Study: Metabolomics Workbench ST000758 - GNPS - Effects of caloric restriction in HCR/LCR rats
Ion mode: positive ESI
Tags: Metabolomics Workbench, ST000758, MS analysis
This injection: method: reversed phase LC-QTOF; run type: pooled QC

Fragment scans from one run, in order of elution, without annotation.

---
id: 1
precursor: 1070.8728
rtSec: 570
mzs: [277.2170,295.2274,369.3524,663.5710,680.5982,1070.8743]
intensities: [0.07,0.43,0.62,1.00,0.12,0.24]

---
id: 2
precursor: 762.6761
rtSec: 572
mzs: [100.1132,184.0732,186.0806,295.2276,333.1712,369.3500,397.3812,463.3651,463.3834,489.3918,551.5147,575.5198,577.5147,744.6721,744.7262,745.6024,745.7369,762.6663]
intensities: [0.04,0.10,0.01,0.01,0.01,0.04,0.07,0.01,0.02,0.02,0.01,0.01,0.06,0.01,0.01,0.01,0.01,1.00]

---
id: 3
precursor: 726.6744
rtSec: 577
mzs: [88.1134,358.2090,369.3495,370.3561,383.3672,397.3807,398.3905,399.3853,453.3915,453.4206,467.4122,481.4252,495.4403,509.4631,537.4905,537.5103,691.6293,691.6534]
intensities: [1.00,0.12,0.38,0.18,0.30,0.28,0.34,0.16,0.54,0.15,0.27,0.61,0.14,0.26,0.18,0.19,0.13,0.18]

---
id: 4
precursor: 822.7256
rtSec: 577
mzs: [88.1135,184.0743,297.1620,353.2075,369.3528,563.5054,577.5067,623.5023,689.6359,689.6577,745.6333,762.5366,763.5508,787.7429,787.8479,805.6767,805.7173,822.7202]
intensities: [0.19,0.03,0.03,0.03,0.09,0.04,0.03,0.06,0.06,0.05,0.05,0.08,0.05,0.02,0.02,0.05,0.03,1.00]

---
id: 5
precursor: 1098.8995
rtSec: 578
mzs: [166.0989,321.2406,369.3515,549.4875,561.4513,577.4473,587.4633,589.4800,615.4902,663.5656,691.5883,703.5883,708.6303,719.5810,843.7076,1007.7958,1081.8915,1098.8842]
intensities: [0.04,0.02,0.04,0.15,0.03,0.02,0.04,0.06,0.04,0.03,0.02,0.02,0.02,0.07,0.10,0.02,0.02,1.00]

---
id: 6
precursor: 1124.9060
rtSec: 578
mzs: [166.0992,277.2163,489.3581,575.5020,587.4661,589.4832,605.4775,613.4841,615.4966,629.4741,745.5954,785.6298,832.6689,851.7111,869.7206,977.7469,1033.8129,1124.9009]
intensities: [0.04,0.02,0.02,0.16,0.04,0.05,0.02,0.06,0.05,0.02,0.09,0.01,0.02,0.03,0.12,0.02,0.03,1.00]

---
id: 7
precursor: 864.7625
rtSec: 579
mzs: [279.2318,369.3445,491.4124,547.4614,549.4906,551.5020,563.4619,565.4743,573.4865,575.4985,577.5139,591.4944,593.5094,619.5262,829.6443,829.7228,847.7319,864.7590]
intensities: [0.01,0.01,0.01,0.01,0.07,0.16,0.01,0.06,0.07,0.03,0.08,0.34,0.04,0.02,0.02,0.05,0.10,1.00]

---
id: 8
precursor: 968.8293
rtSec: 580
mzs: [311.2344,603.5395,605.5553,606.5503,607.5532,623.4922,631.5629,649.5146,651.5361,653.5504,677.5522,933.7892,950.8277,951.7869,968.8185]
intensities: [0.02,0.12,0.10,0.05,0.05,0.03,0.10,0.09,0.16,0.03,0.02,0.90,0.02,0.03,1.00]

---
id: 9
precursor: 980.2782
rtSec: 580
mzs: [207.0323,221.0847,225.0422,281.0517,295.1036,299.0622,341.0183,355.0707,359.0286,369.1233,415.0374,429.0895,503.1077,725.1647,963.2501,963.7302,977.1297,980.2755]
intensities: [0.01,0.05,0.01,0.11,0.02,0.03,0.06,0.14,0.01,0.01,0.04,0.20,0.17,0.01,0.04,0.06,0.01,1.00]

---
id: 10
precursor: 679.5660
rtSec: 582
mzs: [199.0762,241.0837,255.1375,295.2344,297.1482,353.2102,353.2338,369.3482,370.3423,384.3677,385.3828,397.3446,511.3722,511.3934,567.4465,623.5043,662.6976,679.5589]
intensities: [0.13,0.39,0.26,0.07,0.53,0.32,0.10,0.09,0.05,0.17,0.13,0.31,0.12,0.13,0.44,1.00,0.13,0.35]

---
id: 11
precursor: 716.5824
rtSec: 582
mzs: [147.1165,161.1308,175.1479,243.2128,319.2234,320.2323,369.3510,397.3826,398.3856,699.5551,716.5821]
intensities: [0.03,0.03,0.02,0.02,0.05,0.03,1.00,0.10,0.13,0.02,0.68]

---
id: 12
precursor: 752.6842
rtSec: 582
mzs: [88.1133,199.0760,241.0849,297.1488,353.2122,453.3925,479.4058,481.4238,493.4295,511.3746,521.4643,567.4336,577.5173,623.5004,679.5669,717.6671,735.6173,752.6807]
intensities: [0.12,0.02,0.06,0.07,0.08,0.04,0.06,0.04,0.03,0.04,0.02,0.10,0.04,0.30,0.15,0.03,0.02,1.00]

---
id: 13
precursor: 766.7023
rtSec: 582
mzs: [88.1143,102.1286,103.1390,367.3328,369.3497,370.3535,371.3602,467.3995,493.4081,495.4290,578.5272,579.5213,581.5366,637.5372,647.5650,647.5884,731.6304,766.6946]
intensities: [0.05,0.12,0.02,0.04,0.30,0.04,0.02,0.02,0.02,0.02,0.03,0.03,0.02,0.03,0.03,0.05,0.02,1.00]

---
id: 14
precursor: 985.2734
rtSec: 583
mzs: [221.0859,282.0525,283.0507,355.0668,356.0738,357.0716,358.0762,429.0949,430.0868,431.0874,432.0858,433.0860,504.1123,505.1086,506.1070,507.1039,949.8262,985.2739]
intensities: [0.01,0.01,0.01,0.01,0.01,0.02,0.01,0.02,0.01,0.04,0.03,0.01,0.01,0.02,0.02,0.01,0.02,1.00]

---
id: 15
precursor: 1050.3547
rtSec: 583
mzs: [88.1133,184.0739,185.0784,391.2838,767.6401,793.6646,937.5327,955.5939,1050.3605]
intensities: [0.24,0.31,0.03,0.01,0.04,0.05,0.02,0.04,1.00]

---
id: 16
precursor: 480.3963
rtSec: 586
mzs: [88.1131,89.1157,90.1175,102.1299,149.0471,281.0513,463.3655,480.3978]
intensities: [1.00,0.29,0.08,0.03,0.07,0.18,0.03,0.84]

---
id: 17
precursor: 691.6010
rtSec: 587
mzs: [135.1167,147.1174,149.1313,161.1364,179.1418,243.2148,257.2260,277.2170,285.2538,295.2270,315.3031,369.3549,370.3531,371.3519,397.3819,691.5957]
intensities: [0.03,0.03,0.02,0.03,0.02,0.04,0.03,0.13,0.02,0.33,0.02,0.04,0.03,0.02,1.00,0.65]

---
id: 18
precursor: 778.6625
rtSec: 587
mzs: [88.1131,221.0490,237.0420,369.3583,473.3294,479.4102,481.4261,491.3439,505.4297,507.4412,519.4406,521.4587,535.4695,561.4877,575.5057,577.5245,743.6221,761.6277]
intensities: [0.67,0.11,0.10,0.05,0.22,0.12,0.19,0.20,0.15,0.18,0.08,0.08,0.10,0.05,0.08,0.08,1.00,0.31]

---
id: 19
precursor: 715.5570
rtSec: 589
mzs: [201.1650,301.2149,318.2124,319.2244,346.2394,369.3535,397.3827,430.3619,669.5599,680.6668,698.4056]
intensities: [0.03,0.08,0.03,0.11,0.03,0.06,0.52,0.02,1.00,0.04,0.03]

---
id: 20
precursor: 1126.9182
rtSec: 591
mzs: [166.0993,467.3704,491.3750,493.3911,505.3895,531.4044,577.5211,589.4816,605.4799,615.4978,631.4893,747.6129,853.7304,871.7351,979.7598,1035.8203,1109.7406,1126.9203]
intensities: [0.05,0.02,0.03,0.02,0.02,0.02,0.24,0.13,0.04,0.19,0.04,0.10,0.04,0.18,0.03,0.03,0.02,1.00]

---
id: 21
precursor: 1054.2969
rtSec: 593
mzs: [207.0325,221.0842,266.9985,281.0510,295.1030,299.0610,341.0175,355.0702,359.0285,369.1217,415.0382,429.0886,489.0527,503.1065,577.1264,1037.2676,1050.8969,1054.2924]
intensities: [0.01,0.05,0.01,0.09,0.03,0.03,0.04,0.23,0.01,0.02,0.03,0.13,0.01,0.12,0.04,0.05,0.01,1.00]

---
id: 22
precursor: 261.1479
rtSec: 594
mzs: [98.9755,99.9792,99.9949,141.0420,160.0009,177.0119,200.0503,201.0597]
intensities: [1.00,0.46,0.19,0.05,0.23,0.12,0.26,0.13]

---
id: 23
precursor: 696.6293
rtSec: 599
mzs: [161.1324,189.1595,215.1796,243.2088,297.2385,311.2182,311.2479,367.3364,369.3490,381.3519,383.3264,383.3654,391.2840,579.5438,581.5392,661.5961,679.5564,679.6078]
intensities: [0.05,0.06,0.05,0.04,0.06,0.05,0.03,0.08,0.74,0.21,0.03,1.00,0.03,0.07,0.41,0.04,0.05,0.08]

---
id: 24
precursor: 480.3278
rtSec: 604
mzs: [88.1143,89.1169,102.1277,371.0863,445.3617,463.3770,480.3322]
intensities: [1.00,0.31,0.10,0.06,0.11,0.13,0.28]

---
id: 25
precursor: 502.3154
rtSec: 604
mzs: [88.1140,209.1115,369.3578,467.3680,485.3542,502.3109]
intensities: [0.44,0.02,0.04,0.04,0.06,1.00]

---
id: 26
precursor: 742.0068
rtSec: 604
mzs: [102.1239,341.2998,373.2754,496.4411,577.7595,577.8550,577.8779,659.9250,742.0061]
intensities: [0.01,0.01,0.01,0.01,0.01,0.25,0.04,0.14,1.00]

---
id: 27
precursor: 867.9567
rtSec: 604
mzs: [88.1140,369.3522,514.2447,523.4662,561.4937,562.7953,563.7932,564.7910,564.8078,565.8064,580.5259,595.4636,607.5253,611.8635,611.8823,612.8915,849.7064,850.6816]
intensities: [0.18,0.21,0.16,0.88,0.13,0.13,1.00,0.13,0.50,0.34,0.39,0.26,0.13,0.20,0.13,0.29,0.10,0.36]

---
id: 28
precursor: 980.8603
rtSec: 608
mzs: [102.1293,291.2325,369.3463,521.4587,575.5114,577.3853,577.4973,655.4922,663.5601,903.7346,919.7260,927.7870,931.8091,945.7831,945.8383,963.7281,963.7916,977.6044]
intensities: [0.37,0.09,0.08,0.03,0.05,0.03,0.02,0.14,0.03,0.03,0.02,0.03,0.04,0.02,0.02,1.00,0.05,0.02]

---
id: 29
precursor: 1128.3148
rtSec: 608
mzs: [207.0321,221.0845,281.0513,295.1032,299.0612,341.0179,355.0701,359.0277,369.1216,415.0367,429.0890,503.1069,577.1255,651.1439,1095.2583,1111.2866,1124.6802,1128.3114]
intensities: [0.01,0.05,0.05,0.03,0.02,0.03,0.16,0.01,0.02,0.02,0.19,0.07,0.02,0.01,0.01,0.06,0.01,1.00]

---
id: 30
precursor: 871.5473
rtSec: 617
mzs: [549.4982,550.4996,551.4988,551.5258,552.5064,573.4811,574.4933,575.4944,576.5135,597.4803,598.4787,599.5016,599.5238,600.5064,615.4914,854.7045,854.7303,855.7341]
intensities: [0.30,0.26,0.34,0.31,1.00,0.41,0.50,0.38,0.33,0.31,0.66,0.22,0.33,0.27,0.26,0.31,0.68,0.20]

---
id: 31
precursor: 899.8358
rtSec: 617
mzs: [261.2218,263.2372,264.2410,337.2747,339.2895,575.5023,576.5065,599.5020,600.5048,601.5165,602.5194,603.5345,604.5355,625.5168,626.5212,864.7501,882.7592,896.9005]
intensities: [0.03,0.06,0.03,0.03,0.04,0.05,0.11,0.61,0.84,0.74,1.00,0.10,0.20,0.05,0.11,0.12,0.89,0.06]

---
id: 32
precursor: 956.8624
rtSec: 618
mzs: [88.1132,102.1287,291.2328,369.3514,631.5223,652.5993,939.7612,956.8547]
intensities: [0.01,0.22,0.01,0.02,0.01,0.03,0.06,1.00]

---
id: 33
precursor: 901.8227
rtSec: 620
mzs: [576.5051,577.5080,578.5141,596.8562,597.8616,599.4980,600.5025,601.5089,602.5172,603.5243,604.5278,605.5386,606.5434,612.8833,613.8908,627.5247,628.5272,884.7648]
intensities: [0.12,0.15,0.13,0.19,0.47,0.11,0.36,0.70,0.90,0.91,0.77,0.15,0.11,0.11,0.23,0.17,0.16,1.00]

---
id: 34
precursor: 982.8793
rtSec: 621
mzs: [60.0834,88.1140,102.1288,369.3507,429.3871,575.5042,663.5698,663.5920,848.7365,848.7733,905.7166,947.8253,947.8621,965.7311,979.7080,982.8696]
intensities: [0.01,0.01,0.19,0.03,0.01,0.01,0.01,0.01,0.01,0.01,0.02,0.02,0.01,0.05,0.01,1.00]

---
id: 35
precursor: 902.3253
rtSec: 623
mzs: [369.3526,577.5139,578.5236,579.5242,580.5254,596.8557,597.8632,598.8707,601.5180,602.5209,603.5272,604.5365,605.5425,613.8922,628.5245,884.7739,885.7767,902.3234]
intensities: [0.06,0.03,0.06,0.10,0.08,0.04,0.51,0.05,0.12,0.21,0.11,0.11,0.03,0.24,0.03,0.05,0.04,1.00]

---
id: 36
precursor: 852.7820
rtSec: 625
mzs: [549.4881,550.4884,551.5005,552.5011,553.5070,554.5118,555.5141,575.5018,576.5058,577.5116,578.5138,579.5156,580.5325,581.5331,603.5344,606.5466,848.7778,852.7825]
intensities: [0.05,0.02,0.11,0.08,0.10,0.10,0.05,0.07,0.06,0.21,0.22,0.19,0.04,0.03,0.02,0.01,0.02,1.00]

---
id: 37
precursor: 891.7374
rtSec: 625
mzs: [59.0647,239.2369,263.2399,265.2528,313.2745,319.2653,339.2905,527.4888,549.4876,573.4847,575.5001,577.5137,601.5146,603.5309,629.5442,839.7489,857.7593,874.7675]
intensities: [0.11,0.09,0.13,0.15,0.11,0.07,0.11,0.09,0.07,0.12,1.00,0.86,1.00,0.49,0.07,0.14,0.22,0.20]

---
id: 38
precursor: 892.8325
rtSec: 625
mzs: [59.0634,88.1140,323.0979,369.3436,575.3698,576.5060,577.5172,636.6207,827.6494,845.6514,845.6733,857.6696,857.6993,857.7324,874.8599,875.7301,875.8737,892.8244]
intensities: [0.01,0.15,0.01,0.02,0.02,0.02,0.04,0.02,0.07,0.03,0.07,0.02,0.06,0.04,0.02,0.05,0.01,1.00]

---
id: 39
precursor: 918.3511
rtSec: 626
mzs: [611.9073,612.8857,613.8904,614.8992,615.5167,615.8963,915.4014,918.3483]
intensities: [0.06,0.33,1.00,0.34,0.05,0.05,0.04,0.75]

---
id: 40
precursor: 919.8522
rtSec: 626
mzs: [88.1137,612.8833,613.8909,614.8948,615.8986,919.8521]
intensities: [0.05,0.04,0.52,1.00,0.22,0.17]

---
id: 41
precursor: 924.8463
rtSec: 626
mzs: [203.1799,265.2534,269.2271,287.2372,313.2581,339.2895,575.5019,577.5187,601.5181,603.5345,605.5489,623.5032,625.5192,627.5342,651.5340,889.7600,907.7742,921.8224]
intensities: [0.05,0.04,0.05,0.08,0.13,0.12,0.20,0.80,0.09,1.00,0.06,0.14,0.81,0.24,0.74,0.07,0.77,0.06]

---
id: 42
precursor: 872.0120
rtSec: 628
mzs: [239.2484,523.4730,537.4775,537.5032,551.5063,574.4754,575.4901,575.5150,599.4976,601.5101,615.4881,784.5831,853.7081,855.7114]
intensities: [0.13,0.20,0.30,0.86,1.00,0.14,0.41,0.24,0.46,0.28,0.14,0.32,0.08,0.17]

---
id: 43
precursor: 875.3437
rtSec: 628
mzs: [263.2368,265.2520,313.2732,339.2880,573.4851,575.5001,576.5041,577.5150,578.5191,601.5157,602.5204,603.5320,604.5345,840.7477,857.7547,858.7587,872.9721]
intensities: [0.04,0.03,0.03,0.02,0.02,0.99,0.47,0.89,0.45,1.00,0.52,0.06,0.04,0.02,0.10,0.12,0.02]

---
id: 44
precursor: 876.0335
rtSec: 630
mzs: [263.2375,265.2532,313.2743,573.4868,574.4918,575.5028,576.5056,577.5178,578.5206,579.5310,580.5372,601.5182,602.5214,603.5331,604.5360,840.7493,858.7620,872.9611]
intensities: [0.04,0.02,0.03,0.03,0.06,0.58,0.89,0.55,0.85,0.04,0.04,0.58,1.00,0.05,0.09,0.05,0.28,0.06]

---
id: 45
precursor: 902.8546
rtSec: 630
mzs: [576.5065,577.5132,578.5217,579.5239,599.5040,600.5072,601.5156,602.5219,603.5263,604.5374,605.5409,606.5521,607.5578,628.5383,629.5399,867.7670,885.7804,899.9066]
intensities: [0.05,0.08,0.07,0.06,0.06,0.18,0.45,0.83,1.00,0.65,0.72,0.03,0.03,0.09,0.12,0.07,0.49,0.03]

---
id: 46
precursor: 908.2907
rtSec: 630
mzs: [600.5024,601.5046,602.5156,602.8245,603.5271,603.8267,604.5350,604.8322,605.5425,605.8392,606.8472,607.8536,608.8553,609.8633,610.8808,611.8785,612.8782,908.2898]
intensities: [0.04,0.05,0.11,0.02,0.11,0.09,0.08,0.13,0.10,0.11,0.13,0.09,0.09,0.08,0.04,0.04,0.03,1.00]

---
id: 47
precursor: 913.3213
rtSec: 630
mzs: [264.2691,591.5346,607.8521,608.8599,609.8668,610.8730,611.8774,612.8822,613.8885,894.8625,913.3183]
intensities: [0.01,0.01,0.03,0.29,0.31,0.27,0.19,0.11,0.05,0.03,1.00]

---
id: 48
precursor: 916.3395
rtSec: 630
mzs: [610.8727,611.8779,612.8845,613.8908,614.8914,913.3972,916.3356]
intensities: [0.11,0.76,0.72,0.35,0.04,0.02,1.00]

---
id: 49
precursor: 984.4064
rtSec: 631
mzs: [60.0839,88.1138,102.1286,369.3589,603.5370,967.7580,967.8112,984.4005]
intensities: [0.01,0.12,0.09,0.01,0.01,0.02,0.02,1.00]

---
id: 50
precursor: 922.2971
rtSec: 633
mzs: [88.1132,89.1172,577.5289,613.8911,614.8948,615.8990,616.9012,617.9066,633.8627,634.8698,905.3735,922.3018]
intensities: [0.05,0.01,0.01,0.01,0.01,0.03,0.02,0.02,0.01,0.01,0.01,1.00]

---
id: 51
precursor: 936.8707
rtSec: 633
mzs: [264.2693,614.6211,632.6336,936.8739]
intensities: [0.11,0.07,1.00,0.26]

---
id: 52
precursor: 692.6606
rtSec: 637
mzs: [147.1171,161.1326,369.3528,370.3562,371.3599,675.5991]
intensities: [0.02,0.03,0.48,1.00,0.68,0.03]

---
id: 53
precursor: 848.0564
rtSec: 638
mzs: [88.1161,184.0751,369.3526,370.3441,549.4886,550.4699,550.5109,550.5321,551.4974,551.5261,562.5314,574.4897,575.5002,575.5327,602.5366,760.5696,830.8486,830.8954]
intensities: [0.10,0.13,0.09,0.09,0.14,0.23,0.23,0.14,1.00,0.22,0.11,0.53,0.44,0.18,0.15,0.08,0.09,0.26]

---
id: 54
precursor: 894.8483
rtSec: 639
mzs: [88.1134,239.2392,265.2520,313.2674,339.2901,575.5026,577.5154,578.5283,579.5328,603.5318,604.5327,605.5480,847.6631,859.7106,859.7735,876.7908,877.7797,894.8427]
intensities: [0.18,0.03,0.07,0.05,0.04,0.28,0.58,0.03,0.33,0.57,0.04,0.08,0.08,0.12,0.05,0.05,0.03,1.00]

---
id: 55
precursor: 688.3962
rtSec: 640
mzs: [369.3484,433.1012]
intensities: [1.00,0.08]

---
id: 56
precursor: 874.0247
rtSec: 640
mzs: [263.2346,369.3502,551.4907,574.4805,575.5043,576.5087,576.5336,577.4991,577.5234,599.5059,600.5084,602.5292,603.5634,786.5917,786.6125,855.7198,856.7657,856.8307]
intensities: [0.16,0.19,0.36,0.16,1.00,0.84,0.53,0.24,0.29,0.38,0.38,0.14,0.25,0.34,0.12,0.13,0.56,0.13]

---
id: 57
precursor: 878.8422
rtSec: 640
mzs: [265.2522,575.5018,576.5060,577.5145,578.5220,579.5250,580.5372,581.5402,603.5330,604.5375,605.5411,607.5579,861.7804,875.9791]
intensities: [0.02,0.08,0.25,0.56,0.91,1.00,0.24,0.25,0.19,0.69,0.83,0.02,0.08,0.03]

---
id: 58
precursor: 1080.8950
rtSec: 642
mzs: [149.0230,167.0326,184.0747,261.1484,279.1592,369.3528,391.2849,408.3152,690.6197,1045.8306,1045.8879]
intensities: [0.12,0.03,0.05,0.02,0.08,0.18,1.00,0.04,0.12,0.04,0.02]

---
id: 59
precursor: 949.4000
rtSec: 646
mzs: [88.1134,102.1261,247.2417,369.3497,581.5211,612.8585,612.8835,613.9030,627.5636,631.5588,644.9399,645.9199,645.9489,646.9626,650.5359,830.7123,889.5531,949.4035]
intensities: [0.15,0.03,0.01,0.01,0.02,0.05,0.17,0.04,0.02,0.04,0.33,0.02,0.18,0.01,0.02,0.05,0.02,1.00]

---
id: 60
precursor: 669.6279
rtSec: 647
mzs: [135.1168,147.1167,148.1178,161.1342,162.1373,175.1505,233.2255,244.2119,260.2425,273.2563,288.2783,369.3510,370.3538,371.1896,371.3587,372.3616,669.6202]
intensities: [0.02,0.03,0.02,0.03,0.02,0.02,0.02,0.03,0.02,0.02,0.02,0.36,0.79,0.02,1.00,0.49,0.53]
